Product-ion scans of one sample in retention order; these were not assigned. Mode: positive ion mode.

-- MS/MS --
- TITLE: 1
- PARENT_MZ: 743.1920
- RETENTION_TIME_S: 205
peak       Mass       rel_int
--------------------------------
1          160.039    0.09
2          235.045    0.09
3          300.751    0.12
4          320.068    0.11
5          346.265    0.09
6          372.103    0.09
7          381.274    0.09
8          393.036    0.09
9          394.080    1.00
10         395.082    0.15
11         396.077    0.10
12         397.091    0.13
13         500.088    0.08
14         544.988    0.08
15         552.509    0.09
16         569.060    0.10
17         664.075    0.09
18         667.070    0.09

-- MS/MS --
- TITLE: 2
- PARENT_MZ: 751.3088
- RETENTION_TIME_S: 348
peak       Mass       rel_int
--------------------------------
1          128.954    0.11
2          163.000    0.15
3          172.975    0.10
4          193.989    0.08
5          197.164    0.09
6          279.959    0.12
7          337.097    0.12
8          371.153    0.11
9          422.696    0.09
10         426.235    0.10
11         437.190    1.00
12         438.195    0.17
13         442.973    0.09
14         445.042    0.08
15         486.033    0.10
16         522.853    0.09
17         554.870    0.09
18         596.086    0.09

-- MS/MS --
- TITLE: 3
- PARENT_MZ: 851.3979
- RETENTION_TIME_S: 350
peak       Mass       rel_int
--------------------------------
1          184.076    0.10
2          290.894    0.09
3          302.066    0.09
4          325.289    0.11
5          337.930    0.09
6          401.384    0.08
7          433.059    0.10
8          433.245    0.08
9          437.193    1.00
10         437.258    0.11
11         437.892    0.13
12         438.194    0.27
13         439.204    0.14
14         490.206    0.12
15         675.016    0.09
16         700.008    0.08
17         716.653    0.09
18         807.995    0.13

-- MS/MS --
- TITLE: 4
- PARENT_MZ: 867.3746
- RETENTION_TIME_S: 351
peak       Mass       rel_int
--------------------------------
1          234.954    0.08
2          267.713    0.11
3          366.142    0.10
4          437.195    0.24
5          438.211    0.09
6          452.725    0.07
7          453.168    1.00
8          453.222    0.10
9          453.758    0.08
10         454.171    0.36
11         455.168    0.24
12         455.806    0.07
13         455.882    0.07
14         472.785    0.07
15         485.132    0.09
16         671.818    0.07
17         774.119    0.07
18         830.892    0.07

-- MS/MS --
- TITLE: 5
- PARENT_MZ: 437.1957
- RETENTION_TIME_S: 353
peak       Mass       rel_int
--------------------------------
1          105.111    0.02
2          129.027    0.02
3          135.078    0.05
4          136.082    0.03
5          148.036    0.03
6          151.977    0.02
7          159.072    0.03
8          209.781    0.03
9          221.087    0.02
10         252.928    0.02
11         297.167    0.03
12         303.118    0.11
13         304.123    0.03
14         318.879    0.03
15         324.716    0.03
16         342.316    0.03
17         403.215    0.02
18         437.195    1.00

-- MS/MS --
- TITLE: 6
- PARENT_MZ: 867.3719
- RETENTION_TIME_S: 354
peak       Mass       rel_int
--------------------------------
1          132.993    0.04
2          135.007    0.06
3          189.013    0.05
4          210.935    0.04
5          254.093    0.05
6          271.152    0.04
7          274.792    0.05
8          307.721    0.05
9          453.169    1.00
10         453.222    0.05
11         454.172    0.30
12         455.170    0.19
13         489.041    0.06
14         531.119    0.05
15         555.026    0.05
16         562.055    0.04
17         779.204    0.04
18         800.136    0.04

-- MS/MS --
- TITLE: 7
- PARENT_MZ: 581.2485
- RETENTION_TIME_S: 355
peak       Mass       rel_int
--------------------------------
1          195.098    0.14
2          226.101    0.11
3          229.052    0.16
4          272.969    0.11
5          294.104    0.13
6          300.969    0.11
7          307.303    0.11
8          338.109    0.13
9          342.856    0.12
10         354.845    0.11
11         372.184    0.11
12         373.189    0.14
13         399.045    0.12
14         437.195    1.00
15         438.200    0.13
16         439.200    0.13
17         481.294    0.14
18         499.177    0.11

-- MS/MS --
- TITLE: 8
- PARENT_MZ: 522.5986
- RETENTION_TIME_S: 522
peak       Mass       rel_int
--------------------------------
1          135.002    0.09
2          152.004    0.13
3          178.119    0.10
4          205.040    0.13
5          220.898    0.14
6          230.143    0.12
7          263.085    0.09
8          270.312    0.25
9          285.297    0.12
10         310.304    0.15
11         388.729    0.09
12         392.213    0.15
13         465.130    0.10
14         482.215    0.09
15         519.255    0.09
16         519.456    0.11
17         520.268    0.10
18         522.601    1.00

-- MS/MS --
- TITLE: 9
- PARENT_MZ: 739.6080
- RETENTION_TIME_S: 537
peak       Mass       rel_int
--------------------------------
1          66.890     0.12
2          135.078    0.13
3          147.113    0.12
4          226.953    0.19
5          238.088    0.11
6          266.852    0.12
7          304.920    0.13
8          355.313    0.14
9          375.879    0.11
10         381.297    1.00
11         382.301    0.19
12         384.008    0.11
13         385.234    0.15
14         389.203    0.12
15         501.899    0.14
16         509.912    0.12
17         555.944    0.13
18         737.458    0.11

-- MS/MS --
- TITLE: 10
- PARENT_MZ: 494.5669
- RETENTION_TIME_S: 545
peak       Mass       rel_int
--------------------------------
1          152.964    0.11
2          161.928    0.13
3          175.036    0.13
4          184.891    0.09
5          186.094    0.08
6          198.027    0.14
7          230.979    0.09
8          240.261    0.09
9          242.240    0.11
10         242.274    0.09
11         242.850    0.20
12         270.328    0.10
13         293.985    0.09
14         309.111    0.11
15         364.170    0.09
16         366.853    0.09
17         387.159    0.08
18         494.564    1.00

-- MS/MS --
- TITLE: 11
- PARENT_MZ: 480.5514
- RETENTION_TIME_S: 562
peak       Mass       rel_int
--------------------------------
1          134.088    0.07
2          167.039    0.10
3          175.039    0.07
4          184.892    0.11
5          185.882    0.08
6          226.248    0.08
7          237.140    0.07
8          282.308    0.08
9          292.925    0.07
10         300.059    0.08
11         302.796    0.07
12         311.295    0.09
13         337.104    0.10
14         386.880    0.07
15         406.409    0.09
16         436.893    0.10
17         465.511    0.07
18         480.548    1.00

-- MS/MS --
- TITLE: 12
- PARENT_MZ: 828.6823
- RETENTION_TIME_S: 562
peak       Mass       rel_int
--------------------------------
1          184.071    1.00
2          185.070    0.13
3          190.025    0.13
4          233.032    0.13
5          243.206    0.12
6          300.803    0.14
7          340.750    0.13
8          399.021    0.15
9          402.930    0.13
10         438.224    0.13
11         471.035    0.15
12         518.887    0.13
13         576.019    0.12
14         611.861    0.12
15         628.769    0.14
16         642.566    0.12
17         685.416    0.12
18         828.682    0.17

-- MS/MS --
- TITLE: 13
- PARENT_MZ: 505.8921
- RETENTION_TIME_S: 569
peak       Mass       rel_int
--------------------------------
1          89.060     0.31
2          97.099     0.25
3          124.083    0.30
4          126.030    0.24
5          133.085    1.00
6          135.006    0.49
7          176.069    0.27
8          177.110    0.26
9          190.790    0.32
10         198.951    0.28
11         199.126    0.28
12         233.026    0.26
13         233.147    0.34
14         283.205    0.25
15         284.813    0.26
16         400.226    0.25
17         481.259    0.36
18         503.303    0.26

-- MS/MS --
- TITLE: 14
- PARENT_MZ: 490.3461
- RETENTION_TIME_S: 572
peak       Mass       rel_int
--------------------------------
1          158.962    0.06
2          162.052    0.07
3          168.908    0.06
4          175.034    0.06
5          184.885    0.12
6          208.935    0.06
7          249.067    0.11
8          305.131    0.43
9          306.127    0.09
10         338.149    0.06
11         361.193    1.00
12         362.197    0.29
13         363.195    0.08
14         417.254    0.30
15         418.255    0.11
16         419.276    0.10
17         473.311    0.11
18         475.323    0.08

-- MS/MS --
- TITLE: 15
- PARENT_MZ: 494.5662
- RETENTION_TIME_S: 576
peak       Mass       rel_int
--------------------------------
1          135.001    0.08
2          140.899    0.09
3          148.033    0.10
4          176.056    0.11
5          184.886    0.22
6          195.966    0.09
7          230.964    0.12
8          234.077    0.10
9          242.247    0.08
10         242.289    0.09
11         259.125    0.08
12         273.087    0.08
13         294.084    0.11
14         295.179    0.09
15         302.803    0.09
16         362.212    0.08
17         492.544    0.13
18         494.568    1.00

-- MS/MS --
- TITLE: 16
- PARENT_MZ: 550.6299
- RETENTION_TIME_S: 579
peak       Mass       rel_int
--------------------------------
1          134.019    0.13
2          158.965    0.21
3          162.057    0.14
4          163.086    0.17
5          216.917    0.16
6          219.921    0.14
7          243.114    0.14
8          262.991    0.14
9          282.286    0.14
10         300.803    0.15
11         315.116    0.18
12         327.193    0.15
13         330.097    0.18
14         483.303    0.37
15         507.034    0.14
16         508.552    0.13
17         509.548    0.18
18         550.630    1.00

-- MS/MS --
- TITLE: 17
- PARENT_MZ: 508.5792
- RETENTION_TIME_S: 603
peak       Mass       rel_int
--------------------------------
1          80.950     0.13
2          134.040    0.09
3          146.997    0.09
4          184.905    0.10
5          186.015    0.10
6          190.020    0.11
7          200.860    0.09
8          202.896    0.09
9          242.284    0.10
10         256.296    0.19
11         257.297    0.14
12         270.313    0.17
13         284.292    0.15
14         393.056    0.09
15         418.396    0.08
16         496.697    0.09
17         506.492    0.09
18         508.580    1.00

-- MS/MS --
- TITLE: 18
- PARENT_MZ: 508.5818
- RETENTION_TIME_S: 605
peak       Mass       rel_int
--------------------------------
1          85.108     0.09
2          134.997    0.08
3          140.152    0.07
4          158.962    0.07
5          162.049    0.08
6          177.067    0.09
7          184.973    0.07
8          189.051    0.07
9          218.923    0.06
10         226.248    0.07
11         247.001    0.07
12         257.262    0.07
13         270.327    0.08
14         282.283    0.07
15         382.424    0.08
16         393.166    0.07
17         506.584    0.07
18         508.582    1.00

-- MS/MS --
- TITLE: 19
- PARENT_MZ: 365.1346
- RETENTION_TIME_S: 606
peak       Mass       rel_int
--------------------------------
1          135.978    0.33
2          152.964    0.64
3          167.101    0.40
4          168.038    0.48
5          184.884    1.00
6          197.097    0.38
7          226.954    0.85
8          238.118    0.41
9          238.960    0.53
10         251.129    0.65
11         251.274    0.92
12         298.154    0.44
13         299.791    0.80
14         321.244    0.35
15         328.125    0.71
16         363.188    0.44

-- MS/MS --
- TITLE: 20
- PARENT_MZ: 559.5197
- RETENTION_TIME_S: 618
peak       Mass       rel_int
--------------------------------
1          80.948     0.04
2          93.073     0.03
3          104.007    0.04
4          158.967    0.05
5          162.998    0.04
6          167.032    0.04
7          184.886    0.06
8          206.893    0.04
9          208.893    0.04
10         217.082    0.04
11         226.949    0.08
12         233.057    0.04
13         285.808    0.04
14         300.983    0.05
15         316.855    0.04
16         340.890    0.04
17         481.295    0.04
18         559.521    1.00

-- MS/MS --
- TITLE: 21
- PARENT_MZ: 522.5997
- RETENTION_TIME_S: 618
peak       Mass       rel_int
--------------------------------
1          48.074     0.03
2          104.009    0.04
3          107.969    0.04
4          124.089    0.04
5          131.092    0.06
6          147.007    0.03
7          148.933    0.04
8          162.058    0.04
9          191.902    0.05
10         233.023    0.04
11         320.856    0.04
12         366.766    0.04
13         394.958    0.03
14         419.234    0.05
15         480.516    0.14
16         481.519    0.04
17         520.276    0.04
18         522.598    1.00

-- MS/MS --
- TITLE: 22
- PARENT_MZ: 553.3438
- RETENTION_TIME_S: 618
peak       Mass       rel_int
--------------------------------
1          96.067     0.13
2          123.024    0.16
3          184.979    0.15
4          215.084    0.14
5          226.257    0.14
6          283.320    0.14
7          284.814    0.17
8          299.309    0.16
9          441.217    0.21
10         441.288    0.14
11         483.260    0.15
12         497.286    0.90
13         498.288    0.50
14         499.287    0.13
15         534.561    0.27
16         550.064    0.14
17         550.632    1.00
18         551.639    0.51

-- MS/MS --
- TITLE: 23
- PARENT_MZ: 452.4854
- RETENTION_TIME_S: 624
peak       Mass       rel_int
--------------------------------
1          87.978     0.05
2          104.011    0.04
3          116.111    0.04
4          148.017    0.05
5          158.154    0.04
6          184.891    0.06
7          185.182    0.04
8          201.204    0.04
9          216.917    0.05
10         223.206    0.05
11         228.227    0.07
12         229.237    0.06
13         256.259    0.09
14         262.989    0.05
15         284.301    0.04
16         312.330    0.06
17         446.685    0.04
18         452.483    1.00

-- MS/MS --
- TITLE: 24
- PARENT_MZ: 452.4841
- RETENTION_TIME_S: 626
peak       Mass       rel_int
--------------------------------
1          82.951     0.04
2          88.076     0.05
3          90.979     0.05
4          101.058    0.05
5          116.106    0.07
6          132.985    0.04
7          147.010    0.04
8          162.049    0.04
9          177.065    0.04
10         200.198    0.08
11         228.232    0.19
12         229.234    0.04
13         256.265    0.16
14         276.128    0.04
15         298.320    0.05
16         349.151    0.04
17         349.195    0.04
18         452.486    1.00

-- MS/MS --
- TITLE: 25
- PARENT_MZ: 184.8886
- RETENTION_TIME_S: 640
peak       Mass       rel_int
--------------------------------
1          115.050    0.70
2          141.067    1.00
3          145.073    0.71
4          148.968    0.59
5          166.068    0.77
6          172.095    0.54

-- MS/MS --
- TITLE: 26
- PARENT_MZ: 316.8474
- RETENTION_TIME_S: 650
peak       Mass       rel_int
--------------------------------
1          80.948     0.70
2          133.073    0.74
3          138.098    0.70
4          143.083    0.77
5          150.872    0.94
6          154.967    0.65
7          156.058    0.85
8          174.117    0.71
9          185.082    1.00
10         198.868    0.70
11         213.135    0.60
12         238.109    0.71
13         238.131    0.64
14         256.116    0.85
15         273.140    0.62
16         278.137    0.78
17         288.023    0.71
18         312.679    0.70

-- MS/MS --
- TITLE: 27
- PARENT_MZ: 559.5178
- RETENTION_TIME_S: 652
peak       Mass       rel_int
--------------------------------
1          109.099    0.11
2          134.997    0.11
3          140.069    0.08
4          144.927    0.13
5          158.963    0.10
6          162.994    0.08
7          167.042    0.11
8          176.062    0.11
9          177.059    0.10
10         198.860    0.09
11         216.921    0.10
12         226.951    0.08
13         230.991    0.11
14         252.877    0.10
15         256.908    0.09
16         270.203    0.09
17         557.485    0.16
18         559.517    1.00

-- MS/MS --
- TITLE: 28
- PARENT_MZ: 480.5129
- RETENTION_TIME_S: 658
peak       Mass       rel_int
--------------------------------
1          90.979     0.06
2          126.023    0.06
3          176.063    0.05
4          199.049    0.06
5          200.203    0.05
6          216.920    0.06
7          218.917    0.05
8          226.951    0.06
9          230.042    0.05
10         240.272    0.05
11         259.952    0.06
12         282.308    0.05
13         283.940    0.06
14         286.838    0.06
15         298.029    0.05
16         365.136    0.05
17         464.840    0.05
18         480.513    1.00

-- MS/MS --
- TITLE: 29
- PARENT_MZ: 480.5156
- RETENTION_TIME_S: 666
peak       Mass       rel_int
--------------------------------
1          80.948     0.05
2          82.946     0.06
3          104.007    0.06
4          127.146    0.06
5          134.020    0.05
6          176.068    0.09
7          206.895    0.06
8          216.921    0.05
9          218.911    0.10
10         228.055    0.06
11         243.933    0.05
12         256.265    0.08
13         283.189    0.05
14         302.005    0.05
15         432.299    0.05
16         435.147    0.06
17         478.289    0.06
18         480.515    1.00

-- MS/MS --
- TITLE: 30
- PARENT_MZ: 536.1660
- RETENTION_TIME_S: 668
peak       Mass       rel_int
--------------------------------
1          135.004    0.12
2          158.960    0.13
3          167.057    0.13
4          168.053    0.10
5          216.921    0.10
6          223.059    0.11
7          225.038    0.22
8          239.091    0.15
9          281.056    0.16
10         282.277    0.31
11         283.280    0.10
12         299.062    1.00
13         300.061    0.19
14         326.965    0.13
15         344.977    0.20
16         359.025    0.10
17         360.023    0.10
18         415.039    0.09

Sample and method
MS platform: maXis
Study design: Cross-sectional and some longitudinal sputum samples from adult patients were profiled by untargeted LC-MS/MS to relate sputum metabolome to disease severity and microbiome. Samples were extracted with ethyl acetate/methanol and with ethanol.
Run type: blank
Method: C18 reversed-phase, positive ESI, maXis qTOF
Project: Cross Sectional CF Sputum Samples
Keywords: cystic fibrosis, sputum
MassIVE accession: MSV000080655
